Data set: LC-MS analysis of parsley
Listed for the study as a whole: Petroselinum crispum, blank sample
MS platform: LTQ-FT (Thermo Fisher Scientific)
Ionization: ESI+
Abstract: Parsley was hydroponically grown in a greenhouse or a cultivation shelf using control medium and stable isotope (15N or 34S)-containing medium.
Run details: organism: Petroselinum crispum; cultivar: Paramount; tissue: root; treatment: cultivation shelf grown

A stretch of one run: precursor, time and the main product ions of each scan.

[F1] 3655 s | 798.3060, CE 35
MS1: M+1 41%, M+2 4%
595.2749 21
596.3131 13
652.3066 16
653.4382 14
669.4572 25
670.3483 100
671.2713 59
724.3143 11
781.3713 9
782.4380 20

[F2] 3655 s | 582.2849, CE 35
275.1880 3
404.1465 3
421.1149 6
435.2705 100
453.2252 55
493.3633 9
507.3327 8
550.2413 3
563.4556 6
564.3731 37

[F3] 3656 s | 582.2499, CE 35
275.2236 4
306.1335 3
404.2664 4
421.2894 6
435.4051 100
453.2174 54
493.3641 8
507.3022 9
563.6814 12
564.4089 39

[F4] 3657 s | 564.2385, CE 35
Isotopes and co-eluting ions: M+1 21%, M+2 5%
291.1736 2
417.2545 14
435.2594 18
443.2935 4
489.1985 14
546.2642 100

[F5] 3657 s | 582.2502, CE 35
274.1935 6
275.2251 6
404.2411 5
421.3801 4
435.2990 100
453.3535 56
493.3954 9
507.4438 8
563.4096 8
564.2905 51

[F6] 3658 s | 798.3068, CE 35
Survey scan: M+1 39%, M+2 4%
595.2870 19
596.3259 9
652.3994 18
653.4438 21
669.4634 28
670.3272 100
671.3226 62
724.1957 13
781.3653 11
782.3758 27

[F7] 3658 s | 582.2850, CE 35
274.1762 10
275.2048 8
421.3094 6
435.2870 100
453.2134 63
493.3726 7
507.3558 10
508.3533 5
563.5156 10
564.3151 60

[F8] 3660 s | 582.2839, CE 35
274.0627 23
275.2390 14
291.1588 9
379.2283 11
435.3113 100
453.2684 69
507.3015 15
508.2431 13
563.3958 15
564.2858 95

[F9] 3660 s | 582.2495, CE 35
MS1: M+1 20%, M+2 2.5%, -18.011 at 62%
274.0688 24
309.2721 14
435.2874 98
436.2592 27
453.2612 69
454.3467 18
507.2770 11
508.3443 18
564.2888 100
565.3655 27

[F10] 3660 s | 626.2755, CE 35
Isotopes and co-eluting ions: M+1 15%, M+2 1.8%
461.2949 9
479.2611 100
497.2707 24
551.3651 12
565.9842 2
608.2728 13

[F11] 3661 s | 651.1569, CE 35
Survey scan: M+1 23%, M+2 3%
271.0689 100
272.0838 39
433.1636 4
434.1308 4
475.2244 3
519.1387 63
520.2191 41
565.3431 5
566.1529 5

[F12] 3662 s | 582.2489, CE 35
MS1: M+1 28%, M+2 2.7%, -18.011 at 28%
274.0421 30
291.2223 10
309.2721 16
379.3481 15
435.2958 57
436.3438 14
453.2814 38
508.3356 15
564.2866 100
565.3064 26

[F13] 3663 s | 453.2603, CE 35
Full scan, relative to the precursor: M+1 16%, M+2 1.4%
404.3466 19
435.3199 100
436.1777 11

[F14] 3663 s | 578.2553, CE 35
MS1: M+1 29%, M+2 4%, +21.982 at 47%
401.3217 6
402.3277 77
403.3132 70
404.3848 16
431.2383 41
449.1077 4
523.4069 4
546.5157 8
559.4503 32
560.3095 100

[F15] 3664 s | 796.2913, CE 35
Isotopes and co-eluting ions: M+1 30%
489.3239 2
504.2809 3
564.3466 3
574.2067 4
592.2974 23
649.3674 16
667.3279 100
721.2604 7
778.2607 10

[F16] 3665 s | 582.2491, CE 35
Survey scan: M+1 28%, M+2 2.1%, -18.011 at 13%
274.1161 32
291.2624 11
309.1937 17
379.2823 16
435.3176 38
453.2737 26
454.2803 9
508.3215 17
564.2637 100
565.3572 20

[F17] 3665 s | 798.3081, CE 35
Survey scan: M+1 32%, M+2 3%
491.3898 6
576.2825 6
593.6065 7
594.3082 16
650.6216 6
651.3608 21
668.2609 12
669.2847 100
723.2378 13
780.3224 11

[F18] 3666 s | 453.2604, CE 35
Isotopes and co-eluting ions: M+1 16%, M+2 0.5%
404.2465 29
435.3104 100
436.1790 11

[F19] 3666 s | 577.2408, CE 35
390.2826 5
400.3992 5
401.3981 17
402.2909 100
403.3481 77
523.3796 5
532.3606 8
558.4442 19
559.2979 43
560.1668 5

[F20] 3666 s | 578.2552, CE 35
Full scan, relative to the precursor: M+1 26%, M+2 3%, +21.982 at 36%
402.3032 82
403.3040 78
404.2816 16
431.3577 29
503.5251 3
523.3164 5
542.4128 3
546.3587 15
559.2523 36
560.2751 100

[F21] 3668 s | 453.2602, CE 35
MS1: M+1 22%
275.1733 3
404.1872 29
435.3074 100
436.1646 11

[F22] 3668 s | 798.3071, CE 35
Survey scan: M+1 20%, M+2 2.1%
491.3840 7
577.3840 4
592.5596 3
593.5550 5
594.3602 20
651.4228 29
668.4875 27
669.3701 100
723.3494 10
780.4456 12

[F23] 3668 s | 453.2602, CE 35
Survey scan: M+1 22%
159.0622 2
403.6805 3
404.2852 21
405.3063 23
435.2993 79
436.3027 100
437.2382 8

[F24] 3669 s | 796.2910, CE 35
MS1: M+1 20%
375.2625 5
504.2295 17
564.2468 5
574.2768 4
592.2498 27
649.3829 23
667.3853 100
721.4040 10
777.8262 4
778.4648 17

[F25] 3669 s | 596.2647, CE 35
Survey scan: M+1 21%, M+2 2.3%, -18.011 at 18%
175.0012 9
209.1174 10
405.3155 12
431.2451 9
449.3038 38
450.2751 42
474.3300 10
565.3373 38
578.3951 36
579.3187 100

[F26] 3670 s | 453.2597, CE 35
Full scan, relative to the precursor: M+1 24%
159.0962 3
275.2495 3
404.1758 28
405.3325 17
435.2958 100
436.2689 80
437.2560 7

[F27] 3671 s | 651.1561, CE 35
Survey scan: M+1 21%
271.0501 100
403.2664 3
433.1388 5
475.1839 3
519.1213 66
565.2199 5
633.1884 2

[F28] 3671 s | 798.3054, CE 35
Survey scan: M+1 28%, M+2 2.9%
491.3804 7
576.3835 7
593.3484 6
594.2662 25
651.3588 29
668.4992 28
669.2888 100
723.3659 13
779.2999 5
780.3568 16

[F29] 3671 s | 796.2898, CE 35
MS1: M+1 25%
375.2160 4
504.2041 16
564.3383 7
574.3719 5
592.2988 28
649.3539 21
667.2959 100
720.4789 2
721.3503 10
778.2307 18

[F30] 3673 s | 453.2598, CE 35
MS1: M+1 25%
275.2362 2
404.2655 26
405.2660 8
435.3716 100
436.3300 42
437.2495 3

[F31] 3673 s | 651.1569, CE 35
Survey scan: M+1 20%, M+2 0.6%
271.0470 100
433.1326 4
475.2322 2
519.1594 66
565.1389 6

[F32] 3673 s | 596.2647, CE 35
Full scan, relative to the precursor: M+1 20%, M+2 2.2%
257.0538 10
316.2642 8
404.2614 9
431.3475 19
449.3226 95
467.3367 24
473.3565 12
564.2903 60
566.4547 83
578.2105 100

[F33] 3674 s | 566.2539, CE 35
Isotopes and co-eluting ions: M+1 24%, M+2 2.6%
316.2493 8
401.2656 12
404.2839 11
419.2930 62
420.2681 16
437.2396 100
438.2400 18
491.2114 21
548.2519 74
549.3137 19

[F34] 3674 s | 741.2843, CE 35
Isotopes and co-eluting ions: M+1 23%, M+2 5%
491.2388 3
565.2755 3
593.4577 9
594.3203 60
611.4564 24
612.4119 100
665.2880 3
705.1652 2
722.2763 10
723.4090 14

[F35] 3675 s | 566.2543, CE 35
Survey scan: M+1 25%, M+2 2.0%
271.1717 24
401.3428 15
404.3800 11
419.2596 95
433.1450 12
437.1621 100
473.2996 11
491.2275 32
547.3815 12
548.2963 92

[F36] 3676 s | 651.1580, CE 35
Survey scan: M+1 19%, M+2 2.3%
271.0569 100
403.2505 2
433.1063 5
475.1561 3
519.1473 63
565.1552 8

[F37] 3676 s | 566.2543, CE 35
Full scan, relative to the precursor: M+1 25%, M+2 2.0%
316.2489 7
401.3021 11
404.2800 9
419.3020 60
420.3368 17
437.1759 100
438.2925 19
491.2899 24
548.2578 63
549.3432 15

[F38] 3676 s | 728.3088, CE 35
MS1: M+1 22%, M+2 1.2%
238.1148 10
274.1690 26
419.2766 13
580.3713 33
581.3537 9
598.3810 34
644.3307 31
692.3491 15
709.3830 15
710.3228 100

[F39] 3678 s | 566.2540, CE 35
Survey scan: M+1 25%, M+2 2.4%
271.0498 16
316.2580 10
401.3203 11
404.3781 11
419.2783 80
433.1294 8
437.2490 100
473.3265 10
491.3543 26
548.1999 81

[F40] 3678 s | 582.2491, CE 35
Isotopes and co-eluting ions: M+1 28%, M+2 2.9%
274.0885 25
291.2065 12
309.2968 16
379.2123 16
435.3734 43
453.3015 17
507.3732 11
508.3799 12
563.5344 18
564.3193 100

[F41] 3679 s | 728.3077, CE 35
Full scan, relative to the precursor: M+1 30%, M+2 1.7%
274.1452 27
419.2429 14
437.1598 11
580.4107 26
598.2974 31
644.3621 31
674.3584 16
692.3270 21
709.6574 25
710.3531 100

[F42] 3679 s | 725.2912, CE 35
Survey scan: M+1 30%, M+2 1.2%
578.3339 100
579.4189 4
596.2582 93
631.4250 2
649.3704 12
650.4318 4
694.4339 16
695.5054 4
706.3813 20
707.4189 12

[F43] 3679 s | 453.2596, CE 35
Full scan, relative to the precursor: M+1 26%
404.3966 4
405.2863 22
406.2737 9
436.3010 100
437.3037 59
438.2475 5

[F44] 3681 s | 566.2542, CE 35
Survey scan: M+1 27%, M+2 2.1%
271.1336 18
316.2687 9
401.2421 14
404.3766 11
419.2992 79
437.1462 100
473.3192 9
491.3245 28
547.6675 12
548.2916 69

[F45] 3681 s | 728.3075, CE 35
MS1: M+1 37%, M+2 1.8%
238.1299 12
273.9670 33
419.3229 14
580.3394 14
598.3103 17
644.2379 30
674.2579 13
692.2631 21
709.6078 13
710.3364 100

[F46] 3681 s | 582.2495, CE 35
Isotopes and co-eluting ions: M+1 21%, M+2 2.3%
274.1982 24
309.2870 12
379.3101 10
435.3109 49
453.3363 19
507.2753 14
508.2855 12
546.4104 12
563.4145 18
564.2796 100

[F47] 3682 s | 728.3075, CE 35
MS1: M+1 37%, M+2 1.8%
238.1212 8
256.1370 5
274.1602 24
419.2559 11
436.9609 10
644.2516 20
674.2723 10
692.2910 14
710.1945 100
711.2942 10

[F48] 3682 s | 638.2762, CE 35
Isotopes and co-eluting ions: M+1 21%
216.0968 6
217.1509 14
251.1623 10
316.2606 7
346.2312 7
404.2430 13
473.3636 64
491.3110 50
602.3527 5
620.2621 100

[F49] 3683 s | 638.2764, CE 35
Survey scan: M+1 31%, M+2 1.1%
217.0979 16
251.1629 10
273.1489 5
287.1327 5
316.3464 9
346.2640 6
404.3358 19
473.3618 62
491.2874 55
620.2936 100

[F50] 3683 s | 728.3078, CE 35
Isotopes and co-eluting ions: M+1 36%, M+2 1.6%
238.1205 8
256.1505 5
274.1809 25
419.3443 12
437.2253 8
644.2712 23
674.3077 10
692.2668 17
710.2378 100
711.2044 7

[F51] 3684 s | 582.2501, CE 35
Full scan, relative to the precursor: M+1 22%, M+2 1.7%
274.1707 19
306.0842 11
309.2869 11
379.2664 14
435.2486 58
453.2493 30
507.3002 17
546.2390 23
563.4240 33
564.3080 100

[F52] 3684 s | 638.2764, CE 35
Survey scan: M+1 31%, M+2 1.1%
217.0946 19
251.0909 15
316.2291 9
404.2906 16
473.2915 58
474.3746 20
491.3071 50
492.3763 16
620.2887 100
621.3349 44

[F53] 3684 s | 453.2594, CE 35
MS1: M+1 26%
404.2429 3
405.2679 18
406.2827 5
436.3087 100
437.3033 40
438.1861 3

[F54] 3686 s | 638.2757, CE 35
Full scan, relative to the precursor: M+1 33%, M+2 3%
217.1334 15
233.0766 5
251.1752 13
316.2432 10
346.2177 7
404.3278 18
473.2745 61
491.3085 49
576.4213 5
620.3106 100

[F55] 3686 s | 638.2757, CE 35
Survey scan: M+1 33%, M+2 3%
217.1189 18
251.1735 14
346.1469 9
404.2499 17
473.3030 61
474.3003 14
491.2802 53
492.3573 10
620.3002 100
621.4034 31

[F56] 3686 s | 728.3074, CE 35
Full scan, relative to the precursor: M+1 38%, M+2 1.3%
238.0954 7
256.1126 5
274.0836 22
401.3140 5
419.2816 11
436.9972 11
644.2455 21
674.2787 10
692.2384 18
710.2285 100

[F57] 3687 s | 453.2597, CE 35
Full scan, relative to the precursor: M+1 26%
404.2622 3
405.2313 19
406.3235 8
436.3102 100
437.2929 61
438.2565 5

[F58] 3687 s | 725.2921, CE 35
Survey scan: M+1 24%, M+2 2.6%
437.2953 5
578.3480 100
579.3078 4
596.2286 92
649.3471 26
650.4642 7
694.4328 27
695.4409 10
706.3987 30
707.3874 21

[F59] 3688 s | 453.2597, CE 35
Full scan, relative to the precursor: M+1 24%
404.2831 18
435.2957 100
436.2388 9

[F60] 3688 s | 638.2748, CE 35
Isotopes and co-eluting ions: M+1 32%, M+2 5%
217.1604 16
251.1327 11
316.2334 8
346.2533 8
404.2558 15
473.3031 57
474.2930 7
491.2996 49
620.2939 100
621.4054 14
